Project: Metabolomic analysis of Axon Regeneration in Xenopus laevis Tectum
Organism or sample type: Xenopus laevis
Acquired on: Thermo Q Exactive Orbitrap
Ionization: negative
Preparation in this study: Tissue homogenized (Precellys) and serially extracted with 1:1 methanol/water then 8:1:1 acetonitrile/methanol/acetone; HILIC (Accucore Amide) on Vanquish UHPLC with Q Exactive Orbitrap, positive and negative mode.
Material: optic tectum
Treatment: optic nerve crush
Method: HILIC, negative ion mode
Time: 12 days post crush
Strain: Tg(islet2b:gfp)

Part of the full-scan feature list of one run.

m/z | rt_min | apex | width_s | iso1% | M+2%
243.7955 | 3.53 | 2.9e3 | 6 | - | -
190.9967 | 3.53 | 2.4e3 | 17 | - | -
82.9706 | 3.55 | 6.1e4 | 8 | - | -
257.8193 | 3.55 | 5.4e4 | 9 | - | -
255.8222 | 3.55 | 5.1e4 | 14 | - | -
391.1893 | 3.55 | 4.9e4 | 6 | 18 | -
381.1605 | 3.55 | 4.8e4 | 13 | 20 | 36
165.0004 | 3.55 | 4.7e4 | 24 | - | -
173.0844 | 3.55 | 4.5e4 | 17 | 12 | -
123.9010 | 3.55 | 3.6e4 | 13 | - | -
328.1282 | 3.55 | 3.1e4 | 14 | - | -
345.1836 | 3.55 | 3.1e4 | 6 | 14 | -
138.8592 | 3.55 | 2.8e4 | 4 | - | -
386.0750 | 3.55 | 2.8e4 | 13 | 17 | -
189.9310 | 3.55 | 2.5e4 | 5 | - | -
259.8165 | 3.55 | 2.1e4 | 6 | - | -
157.8717 | 3.55 | 2.1e4 | 9 | - | -
139.0010 | 3.55 | 2.1e4 | 5 | - | -
336.0781 | 3.55 | 2.0e4 | 14 | - | -
232.1090 | 3.55 | 2.0e4 | 21 | - | -
178.8149 | 3.55 | 1.9e4 | 13 | - | -
260.1406 | 3.55 | 1.9e4 | 23 | - | -
314.1126 | 3.55 | 1.9e4 | 13 | 14 | -
298.0966 | 3.55 | 1.8e4 | 14 | 16 | -
176.8167 | 3.55 | 1.8e4 | 6 | - | -
243.7553 | 3.55 | 1.7e4 | 13 | - | -
125.8992 | 3.55 | 1.6e4 | 13 | - | -
246.1248 | 3.55 | 1.6e4 | 23 | 11 | -
224.8267 | 3.55 | 1.4e4 | 13 | - | -
316.9482 | 3.55 | 1.4e4 | 14 | - | -
218.8169 | 3.55 | 1.4e4 | 9 | - | -
236.0959 | 3.55 | 1.3e4 | 14 | - | -
222.0801 | 3.55 | 1.3e4 | 6 | 13 | 41
102.9556 | 3.55 | 1.3e4 | 5 | - | -
250.1117 | 3.55 | 1.3e4 | 22 | 15 | 30
284.0811 | 3.55 | 1.2e4 | 13 | - | -
270.0655 | 3.55 | 1.2e4 | 14 | - | -
126.9349 | 3.55 | 1.2e4 | 25 | - | -
228.9939 | 3.55 | 1.1e4 | 38 | - | -
206.0125 | 3.55 | 1.1e4 | 23 | - | -
